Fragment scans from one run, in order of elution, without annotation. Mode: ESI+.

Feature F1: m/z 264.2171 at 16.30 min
mz,intensity
81.070,323
93.070,162
95.084,117
107.085,132
109.100,153
121.101,999
122.102,126
135.117,133
149.132,232
205.196,100

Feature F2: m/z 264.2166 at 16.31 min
mz,intensity
81.069,393
93.070,229
95.085,141
107.085,177
109.102,112
121.100,999
123.115,81
135.115,77
149.131,269
205.192,104

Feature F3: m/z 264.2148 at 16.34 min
mz,intensity
60.046,128
81.069,268
93.069,242
95.084,135
107.086,162
109.098,124
121.101,999
122.102,93
149.132,261
205.191,80

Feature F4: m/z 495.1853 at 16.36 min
mz,intensity
86.095,76
104.108,692
105.110,56
124.997,53
184.073,999
185.071,56
478.319,79

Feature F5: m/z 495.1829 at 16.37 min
mz,intensity
86.095,82
95.045,45
104.106,830
105.119,82
184.072,999
345.097,82

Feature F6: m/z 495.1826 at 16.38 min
mz,intensity
86.099,64
104.107,690
184.071,999
185.068,52
240.132,50
313.267,55
345.092,86
357.096,58
478.328,63
479.284,47

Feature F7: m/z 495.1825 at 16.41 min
mz,intensity
86.096,110
104.106,976
125.073,79
184.071,999
219.181,82
258.102,157
345.076,103
357.090,107
467.219,89
478.335,134

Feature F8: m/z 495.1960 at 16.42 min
mz,intensity
86.095,62
104.108,640
109.098,64
184.072,769
345.104,67
357.087,95
396.331,50
478.322,66
481.158,66
495.199,999

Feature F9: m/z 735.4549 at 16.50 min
mz,intensity
317.207,185
333.216,201
335.227,268
347.225,999
348.220,275
353.237,200
365.231,314
367.239,186
717.449,265
718.456,158

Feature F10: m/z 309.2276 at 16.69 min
mz,intensity
69.070,480
81.069,532
93.069,752
95.087,574
105.070,424
107.086,999
109.100,495
121.101,849
135.117,432
149.132,482

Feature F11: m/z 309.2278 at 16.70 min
mz,intensity
81.069,597
93.070,702
95.085,683
105.069,430
107.085,987
109.101,409
119.084,420
121.100,999
135.116,585
149.133,639

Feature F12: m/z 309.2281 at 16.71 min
mz,intensity
69.070,449
81.070,540
93.071,599
95.086,664
105.069,488
107.085,999
109.101,719
121.101,933
135.116,728
149.131,561

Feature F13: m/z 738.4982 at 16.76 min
mz,intensity
319.222,288
337.238,370
349.237,222
355.246,246
367.249,197
703.471,999
704.476,581
705.488,175
721.486,528
722.490,356

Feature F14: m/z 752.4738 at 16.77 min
mz,intensity
333.206,146
347.216,129
349.240,194
351.216,212
353.223,141
365.226,157
367.246,232
699.432,211
717.461,999
718.457,400

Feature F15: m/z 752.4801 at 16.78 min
mz,intensity
333.199,199
335.220,169
347.222,186
349.234,530
351.210,274
367.250,294
700.447,154
717.449,999
718.455,530
719.452,198

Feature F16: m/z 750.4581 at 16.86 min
mz,intensity
333.211,274
335.219,251
347.226,730
365.228,495
367.249,234
699.448,245
715.430,403
716.448,409
717.461,999
718.443,188

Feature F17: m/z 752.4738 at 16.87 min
mz,intensity
335.216,225
347.225,576
348.227,129
353.235,237
365.231,429
699.434,258
715.445,128
716.446,142
717.456,999
718.455,585

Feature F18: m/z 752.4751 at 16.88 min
mz,intensity
335.218,267
347.221,538
348.223,146
365.232,339
699.452,215
700.437,145
716.434,154
717.451,999
718.455,424
719.456,172

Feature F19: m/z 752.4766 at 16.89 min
mz,intensity
335.218,273
347.222,521
348.220,171
353.233,208
365.234,289
699.444,378
717.454,999
718.455,659
719.459,169
735.459,140

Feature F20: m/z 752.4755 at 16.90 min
mz,intensity
335.217,288
347.218,432
348.227,129
353.234,137
365.234,244
699.442,285
700.443,167
717.456,999
718.452,507
735.465,120

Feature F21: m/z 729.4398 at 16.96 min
mz,intensity
303.214,129
305.170,97
313.175,105
317.214,140
331.230,113
331.311,92
345.206,999
346.209,216
349.230,449
363.216,275

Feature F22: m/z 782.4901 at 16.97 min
mz,intensity
347.221,212
349.233,220
363.219,229
381.227,140
382.215,87
729.454,156
730.440,124
747.459,999
748.463,351
749.498,94

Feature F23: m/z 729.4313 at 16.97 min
mz,intensity
313.177,113
317.204,133
317.250,100
318.222,121
331.225,157
345.206,999
346.206,252
347.206,83
349.235,371
363.212,270

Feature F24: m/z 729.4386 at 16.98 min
mz,intensity
299.196,131
317.210,128
319.220,110
331.223,114
345.204,999
346.207,281
349.235,396
350.234,103
363.214,187
367.241,130

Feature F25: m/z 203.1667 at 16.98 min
mz,intensity
67.056,128
69.069,202
81.070,752
91.053,274
93.070,681
95.086,330
105.071,176
107.084,515
109.101,259
121.101,999

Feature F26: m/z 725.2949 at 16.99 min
mz,intensity
313.208,67
330.192,67
345.096,999
345.194,86
345.319,74
346.103,194
347.095,64
349.227,73
366.210,90
689.594,61

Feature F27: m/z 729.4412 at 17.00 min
mz,intensity
299.198,125
305.172,107
317.208,218
331.226,255
345.207,999
346.213,264
349.235,472
350.237,174
363.219,175
367.238,176

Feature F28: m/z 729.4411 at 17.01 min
mz,intensity
287.198,123
313.209,93
317.210,122
331.218,176
345.205,999
346.219,210
347.225,121
349.232,369
350.233,112
363.210,199

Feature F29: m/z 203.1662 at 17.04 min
mz,intensity
67.055,306
79.053,262
81.069,897
93.069,999
95.086,468
105.068,497
107.085,490
121.100,965
135.113,226
149.134,227

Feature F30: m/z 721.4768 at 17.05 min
mz,intensity
303.222,82
305.210,103
317.214,103
319.230,110
321.256,96
339.250,999
340.274,142
345.100,99
347.221,124
348.210,89

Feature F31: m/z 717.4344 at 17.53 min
mz,intensity
287.189,92
305.198,97
315.190,197
317.201,155
333.195,160
335.222,205
347.215,999
348.219,345
353.225,124
365.226,105

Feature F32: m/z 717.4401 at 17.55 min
mz,intensity
305.210,77
315.191,230
317.209,95
329.210,95
333.226,81
335.223,235
347.217,999
348.224,299
365.229,273
367.240,77

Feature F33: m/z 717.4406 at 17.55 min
mz,intensity
315.194,198
317.211,150
319.214,70
333.203,60
335.224,219
347.219,999
348.220,121
349.213,77
365.226,69
683.399,57

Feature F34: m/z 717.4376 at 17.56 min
mz,intensity
315.195,206
316.218,92
317.209,162
329.214,82
333.203,164
335.219,159
347.221,999
347.328,97
348.220,304
365.226,132

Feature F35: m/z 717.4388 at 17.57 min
mz,intensity
221.149,86
303.198,77
315.197,220
317.214,186
335.219,252
336.229,82
347.223,999
348.226,334
351.234,73
365.234,119

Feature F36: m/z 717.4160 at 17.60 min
mz,intensity
315.194,203
317.211,220
319.201,93
333.199,109
335.222,240
336.222,144
347.216,999
348.220,254
363.205,101
365.235,114

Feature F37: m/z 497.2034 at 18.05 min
mz,intensity
159.107,53
184.092,75
345.095,999
346.117,154
346.412,62
479.207,354
497.206,120

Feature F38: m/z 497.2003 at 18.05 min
mz,intensity
93.068,65
104.104,84
109.099,75
109.121,65
345.094,999
346.099,293
448.738,49
479.202,125
480.153,49
480.212,58

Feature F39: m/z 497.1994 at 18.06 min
mz,intensity
184.075,53
345.099,999
346.096,212
357.109,44
479.199,98
480.228,47

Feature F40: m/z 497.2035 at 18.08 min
mz,intensity
345.096,999
346.103,274
347.114,42
347.180,46
479.189,88
497.209,107

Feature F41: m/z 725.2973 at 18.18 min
mz,intensity
109.121,51
137.134,84
331.221,46
345.097,999
346.098,221
347.097,66
363.217,181
364.278,75
381.210,50
688.460,78

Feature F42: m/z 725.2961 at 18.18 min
mz,intensity
165.120,85
181.089,58
307.283,51
331.198,68
345.097,999
346.100,238
363.212,151
364.214,66
365.213,51
689.467,66

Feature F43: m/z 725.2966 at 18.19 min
mz,intensity
109.097,64
181.083,71
209.075,43
333.208,42
345.095,999
346.100,175
346.206,51
363.217,237
364.220,69
381.240,53

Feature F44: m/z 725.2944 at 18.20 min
mz,intensity
164.008,44
165.135,47
181.082,56
199.088,43
345.096,999
345.200,56
346.093,183
363.211,195
364.226,54
381.227,102

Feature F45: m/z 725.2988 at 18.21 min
mz,intensity
165.129,77
181.089,101
181.128,66
313.171,61
335.242,70
340.262,67
345.096,999
346.107,189
363.220,184
525.181,88

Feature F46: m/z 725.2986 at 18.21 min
mz,intensity
165.127,60
183.097,60
205.098,53
345.095,999
346.093,260
347.203,80
363.212,178
364.209,89
689.501,60
725.294,140

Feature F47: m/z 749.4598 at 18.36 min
mz,intensity
315.192,185
335.230,248
345.207,235
347.221,999
348.220,259
349.237,346
363.219,342
365.232,166
367.251,238
731.463,151

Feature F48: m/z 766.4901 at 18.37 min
mz,intensity
331.224,120
347.221,999
348.221,307
349.239,238
363.218,120
365.230,374
367.243,470
381.231,149
731.468,454
732.457,125

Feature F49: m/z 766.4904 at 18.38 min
mz,intensity
345.203,113
347.220,999
348.224,301
349.234,258
350.236,108
365.228,361
366.232,123
367.247,409
731.467,410
732.472,200

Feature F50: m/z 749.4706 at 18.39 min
mz,intensity
315.191,365
335.215,259
345.203,385
347.221,999
348.222,315
349.232,336
363.214,275
365.240,220
367.241,435
731.455,174

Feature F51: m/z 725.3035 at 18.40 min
mz,intensity
81.069,46
285.174,50
331.191,45
337.192,46
345.094,999
345.199,58
346.099,230
351.219,58
363.214,157
677.789,48

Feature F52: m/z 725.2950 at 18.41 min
mz,intensity
181.112,49
295.173,54
313.178,53
345.095,999
345.182,127
346.098,218
363.216,107
444.309,53
510.313,57
725.301,56

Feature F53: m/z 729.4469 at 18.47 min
mz,intensity
285.189,97
317.202,182
331.191,133
331.228,139
345.207,999
346.210,256
349.202,101
349.250,273
363.225,86
367.240,105

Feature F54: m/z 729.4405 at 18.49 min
mz,intensity
271.212,110
285.179,155
305.176,145
317.213,130
331.223,212
345.205,999
346.210,230
349.231,300
363.218,163
367.243,138

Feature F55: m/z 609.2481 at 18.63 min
mz,intensity
518.371,739
591.236,999
591.293,684

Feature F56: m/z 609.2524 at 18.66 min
mz,intensity
467.105,830
586.561,830
591.280,999

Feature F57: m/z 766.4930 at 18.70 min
mz,intensity
333.203,266
347.219,525
349.236,820
350.246,249
365.228,700
367.248,999
368.248,262
383.242,672
731.465,959
732.469,473

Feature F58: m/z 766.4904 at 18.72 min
mz,intensity
333.202,186
347.221,468
349.240,584
350.242,152
365.233,603
366.227,136
367.248,668
383.243,290
731.467,999
732.469,456

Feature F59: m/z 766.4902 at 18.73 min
mz,intensity
331.222,121
333.205,139
347.220,230
349.239,350
365.235,399
367.244,344
383.242,234
731.469,999
732.467,508
733.483,133

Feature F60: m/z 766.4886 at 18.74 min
mz,intensity
333.203,267
347.221,210
349.232,401
365.231,414
366.230,123
367.247,447
383.243,273
731.465,999
732.475,492
733.470,139

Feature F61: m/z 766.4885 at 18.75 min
mz,intensity
333.207,181
347.222,154
349.236,439
350.235,149
365.229,438
367.249,277
383.242,143
731.465,999
732.467,504
766.496,184

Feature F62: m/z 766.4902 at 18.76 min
mz,intensity
333.209,196
347.221,217
349.237,370
350.244,134
365.226,524
367.251,322
368.252,149
383.237,188
731.468,999
732.480,477

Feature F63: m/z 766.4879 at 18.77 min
mz,intensity
333.207,242
347.225,95
349.234,312
350.236,97
365.229,359
367.246,295
383.243,136
731.469,999
732.472,386
733.474,91

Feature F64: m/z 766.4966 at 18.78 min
mz,intensity
333.205,269
347.214,231
349.235,382
365.231,269
367.250,297
383.238,235
731.469,999
732.477,388
732.595,157
766.508,143

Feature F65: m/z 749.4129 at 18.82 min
mz,intensity
199.137,116
299.192,205
331.225,462
332.225,112
349.238,999
350.234,224
365.222,124
367.247,655
731.483,118
731.544,140

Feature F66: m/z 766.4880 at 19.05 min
mz,intensity
347.218,275
349.234,263
365.222,225
367.241,196
713.447,265
714.448,236
731.468,999
732.468,443
733.477,220
749.477,261

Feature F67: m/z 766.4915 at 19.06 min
mz,intensity
347.219,348
349.234,293
365.235,162
367.243,146
713.454,302
714.462,142
731.470,999
732.485,460
733.485,122
749.500,97

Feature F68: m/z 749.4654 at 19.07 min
mz,intensity
315.194,158
331.225,191
347.223,408
349.239,390
363.218,558
365.226,178
381.230,397
713.454,271
731.471,999
732.469,488

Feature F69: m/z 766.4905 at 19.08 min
mz,intensity
347.219,305
349.235,223
365.229,223
367.246,166
713.459,248
714.468,179
731.471,999
732.467,649
733.495,101
749.485,110

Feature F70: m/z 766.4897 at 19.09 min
mz,intensity
331.223,104
347.220,277
349.234,232
365.230,187
367.248,138
713.461,286
714.467,135
731.470,999
732.471,540
733.468,117

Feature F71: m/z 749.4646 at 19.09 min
mz,intensity
331.224,256
347.223,736
349.233,404
365.230,265
367.252,136
381.222,243
713.450,239
714.469,164
731.466,999
732.481,422

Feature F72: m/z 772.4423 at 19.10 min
mz,intensity
383.698,850
611.474,760
612.457,999
667.086,925
735.513,746
738.355,731

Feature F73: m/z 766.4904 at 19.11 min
mz,intensity
347.220,272
349.235,183
365.231,188
367.245,145
713.458,282
714.473,98
731.471,999
732.472,538
733.475,93
749.478,79

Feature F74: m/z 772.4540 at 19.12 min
mz,intensity
389.212,75
717.418,77
719.543,80
772.458,999

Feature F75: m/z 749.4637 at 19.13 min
mz,intensity
331.226,143
347.221,778
348.225,169
349.236,351
365.237,242
367.248,180
713.455,293
714.456,161
731.468,999
732.468,494

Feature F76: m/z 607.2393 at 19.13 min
mz,intensity
547.233,999
548.217,408
579.269,753

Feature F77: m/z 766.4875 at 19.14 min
mz,intensity
347.219,241
349.236,221
365.231,148
367.245,132
713.460,259
714.463,152
731.471,999
732.471,500
733.475,104
749.476,85

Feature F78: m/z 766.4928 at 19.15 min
mz,intensity
347.219,296
349.236,219
365.229,170
367.247,129
713.458,256
714.457,143
731.469,999
732.470,499
733.467,97
749.478,91

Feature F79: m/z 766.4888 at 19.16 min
mz,intensity
347.220,317
349.234,205
365.232,187
367.248,176
713.457,257
714.463,113
731.468,999
732.467,557
733.478,96
749.479,92

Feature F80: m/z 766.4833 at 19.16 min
mz,intensity
347.221,236
349.238,168
365.231,178
367.246,159
713.456,247
714.465,158
731.470,999
732.470,471
733.472,75
749.471,73

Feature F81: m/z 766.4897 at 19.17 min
mz,intensity
331.224,78
347.220,280
349.233,215
365.231,194
367.245,144
713.456,287
714.470,102
731.471,999
732.471,468
733.470,100

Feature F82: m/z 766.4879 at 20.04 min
mz,intensity
347.217,615
347.302,98
348.228,160
349.240,151
365.225,196
367.248,101
381.228,89
731.475,999
732.469,436
733.479,131

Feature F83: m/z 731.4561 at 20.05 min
mz,intensity
175.143,108
299.199,100
315.197,176
317.208,75
333.192,74
347.218,999
348.219,173
349.232,336
363.214,113
381.224,103

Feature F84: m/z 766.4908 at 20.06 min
mz,intensity
331.226,52
347.220,504
348.229,123
349.236,143
365.229,228
366.224,64
367.242,125
731.473,999
732.477,443
733.463,155

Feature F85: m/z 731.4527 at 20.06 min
mz,intensity
271.210,127
299.196,87
315.197,298
317.223,98
331.225,110
347.222,999
348.226,354
349.235,307
350.238,84
365.230,119

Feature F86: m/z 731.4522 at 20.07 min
mz,intensity
315.195,161
317.212,95
329.212,49
331.226,80
347.221,999
348.221,247
348.268,94
349.233,218
363.224,54
365.237,61

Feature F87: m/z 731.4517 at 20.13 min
mz,intensity
271.204,53
315.193,210
316.203,49
317.207,62
329.207,57
331.223,98
347.219,999
348.223,223
349.233,162
365.232,60

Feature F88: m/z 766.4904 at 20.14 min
mz,intensity
331.230,73
347.222,439
348.224,90
349.234,149
365.232,114
367.247,79
731.468,999
732.473,462
733.469,94
766.496,42

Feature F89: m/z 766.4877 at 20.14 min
mz,intensity
315.194,65
331.224,44
347.221,453
348.231,92
349.234,137
365.230,106
367.247,98
731.468,999
732.471,432
733.471,89

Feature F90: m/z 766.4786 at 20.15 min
mz,intensity
315.196,78
331.227,122
347.220,517
348.224,68
349.241,147
365.227,176
367.242,75
731.468,999
732.470,601
733.472,127

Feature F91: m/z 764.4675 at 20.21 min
mz,intensity
347.219,372
349.235,285
363.214,576
365.229,124
367.238,126
381.227,523
382.223,132
731.472,999
732.468,250
747.463,140

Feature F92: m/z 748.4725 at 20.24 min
mz,intensity
315.192,129
329.217,190
331.223,112
347.219,999
348.227,198
349.238,309
350.240,100
365.230,417
366.238,126
367.243,386

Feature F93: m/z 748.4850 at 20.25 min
mz,intensity
287.209,66
331.212,125
347.221,999
348.228,203
349.236,342
363.207,72
365.229,299
366.243,110
367.247,191
368.251,92

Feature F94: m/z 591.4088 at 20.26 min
mz,intensity
411.360,999
412.367,286
413.364,43
429.365,139
495.429,41

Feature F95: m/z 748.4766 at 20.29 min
mz,intensity
331.224,214
347.219,999
348.226,273
349.234,321
349.296,101
350.243,122
363.212,179
365.236,330
366.236,113
367.243,306

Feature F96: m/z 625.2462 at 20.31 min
mz,intensity
349.238,343
520.266,391
521.249,337
538.254,620
565.240,999
565.308,367
566.254,391
581.311,301
607.231,566
608.264,529

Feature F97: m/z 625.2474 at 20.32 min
mz,intensity
111.075,483
281.184,362
479.226,355
536.296,449
538.248,999
565.274,328
566.269,402
581.295,375
607.404,496
608.281,463

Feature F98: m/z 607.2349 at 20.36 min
mz,intensity
336.195,907
507.404,925
547.255,999

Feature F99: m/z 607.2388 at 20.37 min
mz,intensity
297.178,51
601.064,50
607.244,999

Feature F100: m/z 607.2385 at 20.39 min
mz,intensity
184.077,514
547.240,999

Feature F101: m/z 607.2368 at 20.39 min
mz,intensity
79.055,423
464.335,432
547.252,931
548.216,999

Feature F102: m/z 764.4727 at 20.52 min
mz,intensity
181.083,90
317.201,91
331.219,156
349.239,215
363.218,758
364.221,135
367.242,268
381.228,999
382.226,290
382.321,94

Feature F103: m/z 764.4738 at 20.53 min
mz,intensity
165.128,93
299.193,65
331.224,107
349.241,141
363.217,657
364.216,238
367.248,90
381.225,999
382.229,237
729.447,85

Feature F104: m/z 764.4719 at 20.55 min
mz,intensity
165.129,61
331.189,75
345.206,68
349.234,136
363.213,729
364.215,151
367.239,108
381.227,999
382.224,209
729.468,79

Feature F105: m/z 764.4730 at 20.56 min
mz,intensity
165.125,81
181.087,83
313.179,80
331.193,145
349.230,137
363.215,685
364.221,137
381.225,999
382.233,212
729.436,57

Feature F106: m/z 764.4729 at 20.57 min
mz,intensity
165.120,63
181.084,151
183.137,66
349.228,102
363.215,711
364.216,156
367.252,69
381.227,999
382.225,220
729.450,65

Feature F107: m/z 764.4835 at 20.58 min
mz,intensity
181.085,90
331.196,56
345.201,50
349.242,92
363.215,528
364.221,143
367.257,47
381.227,999
382.232,219
729.448,60

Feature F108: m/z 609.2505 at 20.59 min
mz,intensity
131.103,327
191.137,272
273.169,272
591.254,999

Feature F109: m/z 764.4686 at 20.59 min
mz,intensity
165.129,85
181.086,124
183.136,84
349.230,76
363.220,342
364.220,100
381.227,999
381.336,66
382.227,249
383.226,78

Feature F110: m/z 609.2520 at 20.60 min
mz,intensity
504.768,121
532.275,185
550.217,116
559.235,194
591.255,999
592.259,281
605.089,99
607.248,116

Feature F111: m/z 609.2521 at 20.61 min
mz,intensity
355.229,121
531.234,147
531.313,105
559.224,173
577.245,143
581.396,105
591.261,999
592.255,503
592.501,97
593.246,114

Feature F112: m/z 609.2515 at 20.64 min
mz,intensity
531.245,188
531.335,53
532.227,63
549.251,62
559.230,108
559.296,54
577.250,58
591.250,999
591.446,54
592.256,326

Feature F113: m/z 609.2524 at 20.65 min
mz,intensity
531.240,97
541.190,53
550.247,54
559.249,78
591.253,999
592.255,278
593.249,67

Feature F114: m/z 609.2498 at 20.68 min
mz,intensity
531.238,109
550.260,53
559.226,98
559.286,58
560.223,64
578.253,56
591.252,999
592.260,433
592.354,65
593.270,70

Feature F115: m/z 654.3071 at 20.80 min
mz,intensity
127.121,44
169.134,56
348.196,43
581.237,244
582.243,68
637.305,999
638.309,360
638.410,96
639.301,50

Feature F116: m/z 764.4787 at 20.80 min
mz,intensity
165.128,126
331.186,100
335.211,76
345.204,64
349.291,68
363.218,999
364.218,263
367.243,78
381.226,823
382.233,352

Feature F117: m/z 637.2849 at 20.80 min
mz,intensity
449.169,48
483.403,64
525.177,86
525.230,89
581.241,999
582.239,192
583.214,68
635.571,47

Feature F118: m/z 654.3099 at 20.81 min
mz,intensity
525.196,42
581.243,225
582.235,80
637.303,999
638.314,318
639.299,90

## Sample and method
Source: Eremophila grandiflora
Mass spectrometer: micrOTOF-Q II
Phylogenetic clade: h11
Setting: eremean
Material: leaf extract
Study: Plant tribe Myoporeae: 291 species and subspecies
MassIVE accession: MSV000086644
